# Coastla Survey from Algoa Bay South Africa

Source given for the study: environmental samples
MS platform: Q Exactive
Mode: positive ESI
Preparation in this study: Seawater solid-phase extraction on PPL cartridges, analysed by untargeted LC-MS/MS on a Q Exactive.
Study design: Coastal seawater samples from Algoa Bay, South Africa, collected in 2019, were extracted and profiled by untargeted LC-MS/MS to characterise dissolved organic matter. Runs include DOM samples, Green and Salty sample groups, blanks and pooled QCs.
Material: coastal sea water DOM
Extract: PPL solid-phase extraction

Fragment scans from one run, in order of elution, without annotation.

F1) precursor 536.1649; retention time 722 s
m/z: 91.058; 149.045; 167.055; 221.084; 223.063; 225.043; 239.095; 281.051; 283.030; 299.062; 344.976; 359.028; 415.037; 503.109
int: 12; 19; 26; 3; 4; 5; 8; 15; 7; 100; 15; 9; 13; 3

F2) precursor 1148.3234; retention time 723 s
m/z: 91.058; 149.045; 167.055; 225.043; 285.009; 299.062; 300.062; 355.070; 356.071; 357.068; 359.028; 360.029; 361.025; 429.089
int: 92; 20; 34; 28; 61; 75; 22; 100; 38; 32; 73; 27; 22; 24

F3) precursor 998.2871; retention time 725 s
m/z: 91.058; 149.045; 167.056; 223.064; 225.043; 268.977; 281.051; 285.010; 299.061; 303.020; 355.070; 359.028; 371.102; 429.089
int: 72; 15; 18; 13; 24; 14; 10; 61; 70; 11; 100; 74; 15; 22

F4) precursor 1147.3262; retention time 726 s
m/z: 91.058; 149.045; 167.056; 225.043; 285.010; 286.010; 299.062; 300.062; 355.070; 356.070; 359.029; 360.030; 371.102; 429.088
int: 85; 21; 31; 28; 67; 20; 79; 26; 100; 46; 72; 37; 19; 27

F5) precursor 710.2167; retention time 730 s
m/z: 327.078; 383.140; 384.142; 385.147; 440.206; 441.210; 495.267; 496.269; 497.272; 552.333; 553.337; 608.388; 609.398; 665.458
int: 16; 17; 40; 24; 60; 47; 14; 83; 100; 42; 72; 30; 79; 70

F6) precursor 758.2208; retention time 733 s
m/z: 91.058; 149.045; 167.055; 221.084; 225.043; 239.095; 281.051; 285.010; 299.062; 344.976; 355.070; 359.028; 415.036; 429.089
int: 29; 24; 32; 12; 20; 24; 15; 10; 100; 15; 13; 36; 13; 10

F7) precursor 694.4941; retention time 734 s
m/z: 109.101; 133.103; 135.116; 327.078; 383.141; 439.203; 495.266; 551.328; 569.164; 607.391; 663.345; 663.453
int: 1; 1; 1; 12; 32; 57; 100; 49; 1; 52; 2; 31

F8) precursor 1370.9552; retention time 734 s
m/z: 299.063; 327.079; 383.140; 439.203; 495.266; 496.272; 551.328; 552.331; 607.392; 608.393; 663.453; 664.459; 665.459; 708.512
int: 5; 7; 22; 51; 100; 16; 47; 7; 55; 10; 90; 17; 9; 7

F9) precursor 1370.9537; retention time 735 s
m/z: 383.140; 439.204; 440.207; 495.266; 496.269; 497.268; 551.328; 552.330; 553.333; 607.391; 608.395; 663.453; 664.458; 665.455
int: 22; 51; 7; 100; 19; 6; 56; 9; 5; 50; 13; 78; 18; 8

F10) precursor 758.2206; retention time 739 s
m/z: 91.058; 149.045; 167.055; 221.084; 225.043; 239.095; 281.051; 285.009; 299.061; 344.976; 355.070; 359.028; 415.036; 429.089
int: 29; 25; 31; 11; 20; 24; 15; 10; 100; 15; 14; 37; 13; 11

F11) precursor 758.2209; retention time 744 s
m/z: 91.058; 149.045; 167.055; 221.084; 225.043; 239.095; 281.051; 285.009; 299.061; 344.976; 355.070; 359.028; 415.036; 429.088
int: 30; 25; 32; 12; 21; 25; 16; 10; 100; 15; 14; 38; 14; 11

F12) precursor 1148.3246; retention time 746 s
m/z: 91.058; 149.045; 167.055; 225.043; 285.009; 299.061; 300.063; 355.070; 356.071; 357.068; 359.028; 360.029; 361.026; 429.089
int: 97; 24; 31; 32; 68; 71; 22; 100; 44; 35; 64; 28; 23; 24

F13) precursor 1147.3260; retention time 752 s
m/z: 91.058; 149.045; 167.055; 225.043; 268.978; 285.009; 286.009; 299.062; 300.062; 355.070; 356.070; 359.028; 360.029; 429.088
int: 83; 20; 24; 28; 20; 59; 18; 71; 28; 100; 46; 72; 25; 32

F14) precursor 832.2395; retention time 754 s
m/z: 91.058; 149.045; 167.055; 221.084; 225.043; 239.095; 281.051; 285.009; 299.062; 344.976; 355.070; 359.028; 373.081; 415.037
int: 66; 23; 37; 24; 25; 56; 12; 40; 91; 14; 100; 28; 13; 11

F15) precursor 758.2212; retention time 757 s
m/z: 91.058; 149.045; 167.055; 221.084; 225.043; 239.095; 281.051; 285.009; 299.061; 344.976; 355.070; 359.028; 415.036; 429.089
int: 34; 24; 32; 11; 21; 25; 15; 10; 100; 16; 13; 38; 13; 11

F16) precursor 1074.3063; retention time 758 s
m/z: 91.058; 149.045; 167.055; 225.043; 268.978; 285.009; 299.062; 300.062; 355.069; 356.070; 357.069; 359.028; 361.027; 371.102
int: 100; 21; 32; 27; 21; 65; 77; 28; 87; 41; 39; 61; 26; 20

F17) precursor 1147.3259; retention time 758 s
m/z: 91.058; 149.045; 167.056; 225.043; 285.009; 286.010; 299.062; 300.062; 355.070; 356.071; 359.029; 360.029; 371.101; 429.089
int: 83; 20; 25; 32; 60; 16; 80; 22; 100; 45; 68; 36; 16; 25

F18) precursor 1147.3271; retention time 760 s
m/z: 91.058; 149.045; 167.055; 225.043; 285.009; 286.010; 299.062; 300.061; 355.070; 356.070; 359.028; 360.028; 371.101; 429.089
int: 90; 28; 27; 27; 69; 19; 78; 27; 100; 41; 79; 31; 19; 25

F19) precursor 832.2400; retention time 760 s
m/z: 91.058; 149.045; 167.055; 221.084; 225.043; 239.095; 281.051; 285.010; 299.062; 344.977; 355.070; 359.028; 373.081; 415.037
int: 68; 24; 36; 25; 29; 59; 12; 46; 96; 18; 100; 30; 14; 12

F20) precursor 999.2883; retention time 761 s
m/z: 91.058; 149.045; 167.055; 225.043; 285.009; 286.010; 299.061; 300.062; 355.070; 356.071; 359.028; 360.029; 371.101; 429.089
int: 96; 21; 31; 26; 74; 26; 78; 32; 100; 59; 64; 36; 25; 27

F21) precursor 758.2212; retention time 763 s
m/z: 91.058; 149.045; 167.055; 221.084; 225.043; 239.095; 281.051; 285.010; 299.062; 344.976; 355.070; 359.028; 415.036; 429.089
int: 36; 24; 34; 13; 21; 26; 16; 10; 100; 16; 13; 38; 13; 10

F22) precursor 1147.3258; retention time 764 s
m/z: 91.058; 149.045; 167.056; 225.043; 268.978; 285.010; 299.062; 300.063; 355.070; 356.071; 359.029; 360.029; 371.101; 429.089
int: 95; 27; 27; 32; 21; 72; 76; 27; 100; 46; 74; 27; 22; 22

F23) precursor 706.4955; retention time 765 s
m/z: 147.116; 251.046; 327.078; 383.140; 439.203; 495.266; 551.328; 607.391; 663.453
int: 1; 1; 15; 31; 57; 100; 48; 46; 24

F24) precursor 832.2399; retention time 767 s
m/z: 91.058; 149.045; 167.055; 221.084; 225.043; 239.095; 281.051; 285.009; 299.062; 344.976; 355.070; 359.028; 373.080; 415.035
int: 61; 21; 32; 22; 24; 55; 13; 40; 87; 15; 100; 25; 13; 11

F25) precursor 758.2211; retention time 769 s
m/z: 91.058; 149.045; 167.055; 221.084; 225.043; 239.095; 281.051; 285.009; 299.062; 344.976; 355.070; 359.028; 415.036; 429.089
int: 33; 23; 31; 11; 20; 24; 15; 10; 100; 16; 12; 37; 13; 11

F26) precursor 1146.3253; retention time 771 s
m/z: 91.058; 149.045; 167.055; 225.043; 239.095; 268.978; 281.052; 285.010; 299.062; 355.070; 359.028; 371.102; 373.079; 429.090
int: 67; 13; 19; 20; 11; 22; 12; 52; 59; 100; 73; 18; 13; 27

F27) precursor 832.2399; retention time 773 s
m/z: 91.058; 149.045; 167.055; 221.084; 225.043; 239.095; 281.051; 285.009; 299.062; 344.976; 355.070; 359.028; 373.080; 415.037
int: 59; 24; 34; 21; 29; 58; 12; 41; 94; 14; 100; 28; 15; 11

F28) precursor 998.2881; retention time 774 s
m/z: 91.058; 149.045; 167.055; 223.063; 225.043; 268.978; 285.010; 299.062; 303.020; 355.070; 359.028; 371.101; 373.080; 429.089
int: 68; 17; 24; 14; 20; 16; 57; 69; 12; 100; 69; 23; 12; 26

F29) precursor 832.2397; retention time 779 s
m/z: 91.058; 149.045; 167.055; 221.084; 225.043; 239.095; 281.051; 285.009; 299.062; 344.977; 355.070; 359.028; 373.081; 415.036
int: 58; 22; 34; 24; 28; 62; 13; 40; 96; 15; 100; 29; 15; 12

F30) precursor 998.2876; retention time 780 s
m/z: 91.058; 149.045; 167.055; 223.063; 225.043; 268.978; 281.051; 285.009; 299.061; 355.070; 359.028; 371.101; 373.080; 429.089
int: 73; 17; 27; 16; 23; 17; 11; 62; 75; 100; 75; 21; 14; 27

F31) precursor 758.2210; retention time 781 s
m/z: 91.058; 149.045; 167.055; 221.084; 225.043; 239.095; 281.051; 285.010; 299.062; 344.976; 355.070; 359.028; 415.037; 429.088
int: 33; 22; 32; 12; 20; 25; 15; 9; 100; 16; 14; 37; 13; 10
